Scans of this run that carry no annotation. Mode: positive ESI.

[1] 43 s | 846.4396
# mz	I(rel)
119.0860	11
135.0807	4
281.1382	8
295.1178	2
397.2007	2
415.2102	100
432.2371	35
846.4383	15

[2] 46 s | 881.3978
# mz	I(rel)
437.1915	2
453.1674	20
467.1823	100

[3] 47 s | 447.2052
# mz	I(rel)
59.0612	2
119.0868	13
120.0895	8
133.1031	10
134.1057	3
135.0797	4
136.0819	2
143.0866	2
149.0939	3
150.0985	2
165.0328	9
231.0797	3
241.0622	6
297.1258	2
331.1363	12
353.1863	19
387.1944	15
391.1441	8
401.3345	2
412.1895	2
429.3404	5
429.8918	5
430.1953	3
430.2280	68
447.2064	100

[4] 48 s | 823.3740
# mz	I(rel)
408.1866	3
409.1698	33
437.1930	100
438.1961	3
439.1991	2
453.1675	5
454.1709	3
455.1682	6
823.3749	59

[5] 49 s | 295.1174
# mz	I(rel)
55.0584	6
67.0614	5
79.0561	6
91.0534	7
105.0690	10
107.0868	7
121.1047	4
127.0344	4
127.0883	6
133.0657	100
147.1200	5
161.0948	5
165.0248	12
167.1063	5
194.0905	7
204.1128	5
217.1930	6
221.1218	9
222.1137	6
222.1259	11
235.1284	18
235.1526	6
235.1732	10
249.2185	15
277.1053	15
277.1302	6
277.2172	58
278.1968	8

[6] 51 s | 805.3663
# mz	I(rel)
391.1731	12
437.1943	100
805.3695	30

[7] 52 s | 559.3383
# mz	I(rel)
59.0640	4
88.1109	1
89.0621	3
100.1173	2
102.1289	7
103.1336	2
119.0846	2
133.0887	1
143.1179	2
177.1169	1
230.2470	2
257.1548	1
308.1560	1
332.1354	1
415.2617	2
416.2646	2
453.1509	2
499.1460	1
499.2045	9
499.2742	3
503.1558	25
506.0892	3
515.2734	1
523.2173	1
541.3846	1
542.2791	1
542.4000	7
559.3441	100

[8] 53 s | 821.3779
# mz	I(rel)
407.1823	92
437.1921	100
453.1655	25
821.3868	43

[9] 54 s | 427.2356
# mz	I(rel)
59.0630	21
88.1146	4
89.0633	3
119.0879	13
159.0804	4
175.0191	5
262.9784	5
262.9944	2
280.2027	2
283.1751	6
284.1742	10
293.1379	6
307.0078	7
344.9772	3
391.3267	6
409.3027	6
410.3222	35
427.2368	100

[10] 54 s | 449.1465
# mz	I(rel)
83.0483	2
133.0625	4
147.1218	4
163.0156	4
175.0157	2
260.9935	10
315.0857	4
337.0230	31
337.0423	5
393.0873	100
413.3455	6
431.3467	6
449.1510	98

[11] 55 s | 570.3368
# mz	I(rel)
88.1102	4
100.1135	7
110.0733	1
119.0890	2
161.1279	2
184.0703	13
186.2278	2
230.2467	5
230.2624	2
299.1085	4
353.2751	2
371.2239	4
385.2069	5
389.2619	2
389.9919	2
439.2456	4
449.1464	5
449.1617	3
471.2385	6
473.1400	1
490.3314	4
510.2676	3
517.3837	3
517.4008	8
535.4008	13
535.4282	3
553.4138	9
570.3407	100

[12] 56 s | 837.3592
# mz	I(rel)
415.2069	4
421.1982	4
422.1846	3
422.2132	5
423.1577	100
423.2849	4
423.3351	2
433.2477	2
437.1684	3
437.1958	7
438.2001	6
439.1896	5
453.1674	98
495.2229	10
775.1275	3
777.1619	10
837.3512	28

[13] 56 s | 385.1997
# mz	I(rel)
59.0624	2
83.0478	2
105.0709	4
119.0900	3
133.0649	100
235.1290	4
251.1268	46
280.9814	2
325.1732	4
332.2647	3
347.0246	2
367.1838	2

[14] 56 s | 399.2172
# mz	I(rel)
83.0528	4
101.1161	3
115.0561	2
119.0859	29
129.0653	3
133.0656	2
135.0736	4
157.1015	3
175.0135	5
199.0713	2
218.9344	2
227.0470	9
235.1487	9
256.9636	10
279.1213	4
283.1083	9
287.0656	22
299.1540	3
321.2070	3
338.9676	23
339.2228	6
343.1305	100
382.2964	4

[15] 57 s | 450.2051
# mz	I(rel)
119.0857	39
135.0797	4
338.0231	3
349.0998	6
393.0825	3
394.0921	7
397.3131	4
405.1597	5
433.1768	100
450.2114	36

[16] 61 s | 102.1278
# mz	I(rel)
58.0688	2
60.0479	68
60.0839	29
102.1297	100

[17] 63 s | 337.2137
# mz	I(rel)
59.0634	37
84.0820	1
119.0852	2
125.0328	1
131.0809	1
133.0642	19
157.1000	4
159.1174	8
160.9951	1
169.0997	2
187.1124	8
216.9509	4
216.9571	2
236.1414	1
279.0823	7
337.2140	100

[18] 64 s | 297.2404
# mz	I(rel)
57.0723	5
121.0270	3
149.0227	100
150.0262	77
153.1270	3
168.0408	4
205.0858	10
206.0876	21
210.1608	6
237.1442	5
261.2206	4
279.2312	18
280.1617	40
297.2414	22

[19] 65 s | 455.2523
# mz	I(rel)
59.0634	57
100.1169	2
391.3582	2
395.1046	1
395.1494	3
395.1746	3
438.3491	2
455.2546	100

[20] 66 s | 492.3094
# mz	I(rel)
88.1124	8
102.1258	4
104.1090	5
145.1022	1
147.0845	1
184.0741	18
195.1259	4
251.0459	4
301.1382	1
307.1100	17
363.1733	29
371.9850	1
385.0969	1
419.2329	17
474.2944	2
474.3788	3
475.2185	1
475.2960	33
492.3073	100

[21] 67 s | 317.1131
# mz	I(rel)
81.0723	1
88.1130	1
98.9781	2
109.1024	1
123.1141	1
136.9197	1
138.1349	1
196.9055	1
196.9198	1
196.9508	2
245.2283	1
246.2261	3
256.9637	19
264.2400	3
282.2496	13
300.2566	5
300.2697	1
317.1154	100

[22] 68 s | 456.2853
# mz	I(rel)
59.0634	13
60.0660	3
88.1130	7
98.0937	2
100.1101	1
119.0832	1
123.1173	1
133.1039	1
135.0847	1
138.1341	1
156.1381	16
231.9322	1
263.1231	3
316.9015	1
375.3289	1
385.2927	2
385.3231	1
397.1990	5
402.3352	1
403.3125	3
421.3226	3
421.3675	2
439.2355	1
439.3428	3
456.2865	100

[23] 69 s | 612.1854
# mz	I(rel)
215.1416	3
223.0522	5
271.2052	5
279.1160	17
335.1771	11
483.0409	6
539.1019	28
565.1666	3
595.1631	100
612.1882	61

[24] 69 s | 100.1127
# mz	I(rel)
53.0401	4
55.0574	100
83.0875	85
100.1145	92

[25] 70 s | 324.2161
# mz	I(rel)
57.0702	2
67.0534	1
88.1119	2
113.0975	2
149.0224	63
201.0439	6
205.0862	28
223.0990	2
223.1084	3
240.1269	2
240.1398	3
262.9904	2
263.9778	4
264.1307	1
265.1199	3
279.0928	13
279.1603	68
289.1749	8
307.2169	4
324.2154	100

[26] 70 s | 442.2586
# mz	I(rel)
88.1131	4
100.1120	3
107.0830	3
119.0859	8
133.0668	5
135.0809	5
171.1198	2
207.1029	6
217.1213	3
263.1289	26
397.1998	100
406.3379	3
442.2574	42

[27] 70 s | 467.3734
# mz	I(rel)
121.1003	1
123.1208	2
133.0587	1
141.1374	3
149.1369	4
161.1283	2
221.1545	2
245.2289	3
259.2136	4
279.2357	12
291.2398	10
305.2488	2
319.2256	3
337.2424	5
389.3478	8
403.3540	23
407.1554	8
407.1736	21
407.2259	4
413.3415	24
414.3148	24
431.3522	39
432.3103	5
449.3605	35
450.1497	4
450.3414	11
458.7746	3
467.3692	100

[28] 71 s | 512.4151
# mz	I(rel)
89.0590	5
97.0730	1
100.1124	1
104.1096	6
124.9996	2
133.0830	6
133.0933	1
177.1105	3
177.1275	1
184.0698	16
239.1502	2
258.1059	2
283.1778	2
285.2116	1
327.2002	32
327.2304	1
363.3019	2
441.3728	8
459.3730	5
459.3939	2
477.3855	16
494.3210	12
495.1800	2
495.3666	3
495.3947	18
495.5098	2
510.7850	2
512.4147	100

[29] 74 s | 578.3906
# mz	I(rel)
184.0733	14
502.3260	7
520.3383	100
578.3896	14

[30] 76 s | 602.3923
# mz	I(rel)
104.1080	3
184.0726	11
526.3287	6
544.3386	100
602.3883	12

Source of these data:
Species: Rattus norvegicus
Study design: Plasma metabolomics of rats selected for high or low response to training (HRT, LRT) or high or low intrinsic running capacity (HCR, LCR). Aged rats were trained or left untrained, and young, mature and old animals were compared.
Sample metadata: material: plasma; method: RP LC-QTOF
Project: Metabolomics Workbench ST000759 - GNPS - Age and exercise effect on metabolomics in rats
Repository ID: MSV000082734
